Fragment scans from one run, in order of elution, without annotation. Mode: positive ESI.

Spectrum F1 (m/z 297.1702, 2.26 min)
{86.0643, 2.84}
{104.0235, 9.97}
{110.0419, 3.50}
{114.0277, 2.10}
{116.0427, 2.80}
{120.0535, 3.45}
{130.0383, 2.32}
{134.0748, 2.97}
{136.0478, 3.02}
{152.0857, 4.06}
{162.0321, 3.54}
{162.0681, 3.41}
{166.0687, 2.23}
{179.0980, 3.15}
{185.0826, 4.37}
{197.1091, 6.30}
{198.0852, 4.06}
{216.0500, 2.45}
{237.0552, 2.36}
{250.1194, 3.94}
{252.1399, 4.50}
{263.1245, 3.15}
{279.0781, 2.62}
{279.1541, 4.06}
{280.0834, 4.06}
{280.1111, 2.40}
{295.1723, 2.45}
{297.1699, 100.00}

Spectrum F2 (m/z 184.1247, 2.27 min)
{81.0382, 1.76}
{97.9387, 16.43}
{100.0812, 4.85}
{101.0355, 1.97}
{114.1002, 34.55}
{124.0522, 2.81}
{125.0288, 2.11}
{128.0366, 1.69}
{131.0210, 2.95}
{134.0132, 3.23}
{138.9750, 2.25}
{140.9995, 2.95}
{141.9353, 9.48}
{142.9376, 1.26}
{148.9207, 2.39}
{159.9488, 11.38}
{160.0518, 3.02}
{165.0424, 2.74}
{165.0801, 3.51}
{169.0219, 3.44}
{174.0960, 2.18}
{177.9382, 1.83}
{184.1249, 100.00}

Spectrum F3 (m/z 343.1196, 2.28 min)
{86.0651, 17.18}
{114.0300, 6.52}
{115.0294, 7.28}
{116.0435, 6.41}
{136.0536, 15.00}
{140.0437, 8.37}
{157.1115, 6.74}
{165.0796, 6.96}
{185.1143, 6.52}
{186.0716, 9.13}
{198.0232, 6.41}
{199.1016, 7.28}
{209.0209, 6.63}
{212.0875, 9.35}
{213.1025, 6.96}
{224.0102, 11.08}
{226.0922, 7.50}
{229.1176, 8.37}
{256.0844, 9.45}
{259.1891, 6.63}
{261.0825, 6.74}
{265.1509, 5.98}
{279.1136, 6.74}
{280.1432, 6.85}
{285.0549, 5.98}
{324.1101, 8.04}
{341.1506, 15.87}
{343.1209, 100.00}

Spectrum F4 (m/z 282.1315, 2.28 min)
{84.0493, 13.38}
{84.9298, 9.86}
{86.0685, 10.53}
{119.0345, 18.40}
{120.0539, 6.52}
{121.0578, 12.04}
{133.0767, 11.71}
{134.0299, 6.69}
{136.0568, 17.40}
{138.0389, 6.52}
{138.0528, 6.52}
{150.0707, 7.19}
{162.0363, 6.69}
{169.0528, 8.20}
{175.0565, 6.69}
{191.0859, 6.52}
{196.9879, 6.69}
{204.0953, 21.07}
{205.8038, 8.03}
{222.0932, 12.04}
{222.1268, 11.71}
{224.0630, 6.85}
{229.0627, 8.20}
{235.1247, 8.03}
{247.0626, 8.03}
{247.0901, 7.53}
{264.1507, 7.03}
{282.1308, 100.00}

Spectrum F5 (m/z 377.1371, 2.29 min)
{86.0637, 1.77}
{99.0175, 1.68}
{116.0432, 1.05}
{120.0537, 1.07}
{129.0766, 1.14}
{137.0361, 1.00}
{159.0701, 1.07}
{172.0660, 5.69}
{197.0663, 1.15}
{198.0484, 5.19}
{199.0478, 0.97}
{200.0626, 1.44}
{216.0590, 2.11}
{227.0333, 0.96}
{228.1222, 0.81}
{233.1495, 2.30}
{241.0730, 0.95}
{243.0716, 26.59}
{244.0746, 5.04}
{245.0795, 1.28}
{247.0633, 0.86}
{289.0876, 0.84}
{341.1024, 0.84}
{359.1205, 1.54}
{361.1829, 1.34}
{375.1491, 2.01}
{375.1938, 2.89}
{377.1373, 100.00}

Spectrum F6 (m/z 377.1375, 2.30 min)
{84.0481, 1.08}
{86.0663, 2.78}
{99.0147, 2.74}
{116.0444, 1.60}
{129.0767, 1.00}
{130.0360, 0.78}
{136.0525, 1.76}
{158.0636, 1.21}
{171.0549, 0.91}
{172.0651, 9.87}
{173.0697, 1.82}
{187.0681, 0.95}
{189.0460, 0.87}
{198.0468, 3.44}
{198.0788, 0.79}
{199.0490, 1.02}
{200.0622, 2.49}
{216.0564, 1.58}
{226.0748, 1.11}
{233.1495, 1.96}
{234.1535, 0.93}
{243.0719, 25.54}
{244.0762, 3.06}
{245.0809, 1.27}
{343.2001, 0.95}
{359.1278, 1.87}
{375.1844, 1.76}
{377.1375, 100.00}

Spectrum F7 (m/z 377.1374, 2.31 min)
{86.0649, 2.33}
{120.0423, 1.73}
{120.0527, 2.35}
{129.0790, 1.50}
{132.0423, 1.58}
{141.0797, 1.94}
{159.0662, 2.01}
{172.0693, 6.02}
{177.0392, 2.58}
{186.0718, 1.52}
{186.1024, 1.64}
{198.0486, 4.29}
{229.1308, 1.60}
{233.1487, 5.34}
{243.0710, 23.61}
{244.0722, 2.86}
{245.0784, 1.56}
{247.0658, 1.60}
{261.1446, 1.77}
{308.1147, 1.54}
{359.1190, 2.24}
{360.1383, 2.07}
{375.0756, 2.61}
{375.1139, 2.84}
{375.1527, 5.02}
{375.1833, 3.78}
{375.2220, 1.79}
{377.1367, 100.00}

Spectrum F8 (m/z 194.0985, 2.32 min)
{120.0549, 100.00}
{121.0571, 13.20}
{135.0163, 3.59}
{194.0981, 36.99}

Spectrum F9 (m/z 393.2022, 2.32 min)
{86.0653, 6.85}
{116.0403, 3.99}
{120.0531, 4.32}
{132.0767, 3.94}
{136.0516, 4.03}
{166.0648, 3.40}
{167.0644, 3.11}
{182.0623, 2.96}
{185.1477, 8.31}
{201.0439, 2.92}
{201.1033, 3.55}
{211.1275, 5.69}
{213.1385, 11.66}
{217.0571, 3.79}
{237.1143, 3.55}
{242.0950, 2.96}
{244.0956, 3.21}
{250.1458, 2.92}
{259.0926, 3.11}
{279.1237, 9.28}
{280.1181, 3.69}
{289.1455, 3.31}
{295.1487, 3.16}
{347.1574, 3.89}
{386.1577, 3.06}
{391.1515, 4.23}
{391.1912, 11.08}
{393.2017, 100.00}

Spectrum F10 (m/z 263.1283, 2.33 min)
{84.9796, 4.34}
{86.0655, 100.00}
{87.0662, 8.15}
{98.0360, 4.34}
{104.0225, 7.54}
{120.0539, 4.43}
{131.9981, 4.79}
{134.0101, 5.14}
{147.0314, 4.70}
{150.0349, 20.13}
{158.0384, 6.29}
{162.0248, 4.34}
{163.0167, 5.32}
{163.0630, 10.91}
{175.0620, 4.88}
{189.0790, 7.45}
{192.0860, 10.91}
{193.0548, 6.29}
{201.0451, 4.34}
{218.1099, 4.34}
{220.0988, 6.56}
{229.0704, 5.23}
{230.0136, 6.74}
{241.1347, 6.47}
{247.0408, 7.36}
{247.0898, 11.08}
{248.0792, 5.50}
{263.1260, 57.37}

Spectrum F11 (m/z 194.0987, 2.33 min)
{89.0293, 3.06}
{93.0405, 3.49}
{120.0547, 100.00}
{121.0607, 7.51}
{127.0711, 3.84}
{132.9955, 3.93}
{135.0211, 12.66}
{135.0576, 6.03}
{136.0610, 3.14}
{147.0401, 3.06}
{148.0597, 4.71}
{152.0721, 5.41}
{165.0651, 3.41}
{168.0255, 4.37}
{172.0336, 7.07}
{177.0696, 7.51}
{181.0217, 3.32}
{181.0808, 4.89}
{194.0998, 67.43}

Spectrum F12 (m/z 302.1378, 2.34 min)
{84.0130, 8.14}
{86.0649, 33.72}
{116.0435, 8.57}
{132.0548, 20.86}
{133.0571, 16.00}
{136.0484, 9.14}
{144.0585, 13.15}
{158.0701, 9.14}
{159.0683, 100.00}
{160.0710, 9.86}
{161.0486, 12.85}
{170.0375, 15.71}
{171.0556, 12.72}
{175.0602, 8.57}
{175.0966, 8.29}
{214.0991, 9.00}
{220.0094, 8.57}
{221.1792, 8.29}
{238.0493, 13.43}
{240.1073, 8.43}
{254.1147, 9.43}
{281.0388, 8.57}
{285.1116, 74.12}
{286.1106, 9.86}
{287.0742, 9.00}
{300.1152, 16.71}
{300.1761, 13.43}
{302.1354, 87.55}

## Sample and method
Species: Homo sapiens
MS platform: maXis
This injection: treatment: storage in 100% ethanol; material: feces on swab
Project: 20200205 FecalKit LCMS Evaluation
Tags: fecal, swabs
Repository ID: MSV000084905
